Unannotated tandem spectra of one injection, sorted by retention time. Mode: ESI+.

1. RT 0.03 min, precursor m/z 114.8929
Product m/z	69.0696	72.0807	79.0541	96.0807	114.8928
Rel. Int.	26	100	80	58	27

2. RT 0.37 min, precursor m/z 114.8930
Product m/z	69.0698	72.0806	79.0543	96.0806
Rel. Int.	41	77	100	60

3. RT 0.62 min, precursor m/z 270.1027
Product m/z	68.0937	89.0594	112.8952	148.8094	148.8186	148.8273	148.8350	210.1849	253.1630	270.1017
Rel. Int.	4	7	4	6	5	5	5	5	4	100

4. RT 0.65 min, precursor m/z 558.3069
Product m/z	55.0513	62.0330	86.0964	112.8951	135.0799	146.1168	173.0950	453.1193	537.8516	558.3033
Rel. Int.	3	3	89	6	7	13	5	3	3	100

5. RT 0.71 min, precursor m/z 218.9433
Product m/z	55.1942	60.1505	74.6485	126.0635	129.3209	133.0607	136.9399	173.4732	173.4813	175.3095
Rel. Int.	6	6	6	5	5	6	100	11	12	7

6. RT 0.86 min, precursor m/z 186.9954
Product m/z	53.0157	104.9921	111.9891	112.8955
Rel. Int.	6	100	5	7

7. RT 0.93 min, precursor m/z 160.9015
Product m/z	72.0806	103.9221	106.1130	108.0224	114.8997	116.0491	120.0441	155.9933	160.9007
Rel. Int.	31	30	31	31	25	74	35	32	100

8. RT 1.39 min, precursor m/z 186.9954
Product m/z	88.0214	104.9921	112.8956
Rel. Int.	8	100	7

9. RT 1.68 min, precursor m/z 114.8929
Product m/z	69.0697	72.0807	74.0598	79.0542	96.0808	97.0645
Rel. Int.	40	92	37	100	83	26

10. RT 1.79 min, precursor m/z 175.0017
Product m/z	51.9096	69.9704	80.0130	92.0492	96.9254	144.0807	147.0547	156.0986
Rel. Int.	43	34	41	36	35	54	100	37

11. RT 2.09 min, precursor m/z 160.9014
Product m/z	89.0383	116.0491	120.0439	134.0596	144.0439	160.9007
Rel. Int.	69	100	38	33	32	57

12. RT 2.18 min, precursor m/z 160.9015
Product m/z	53.0457	89.0381	116.0491	144.0443	160.9009
Rel. Int.	23	53	100	40	36

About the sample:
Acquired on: Thermo Fusion
Run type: standard
Method: positive ion mode
Material: metabolite standards
Title: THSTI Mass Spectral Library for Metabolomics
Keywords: metabolomics, standards
Accession: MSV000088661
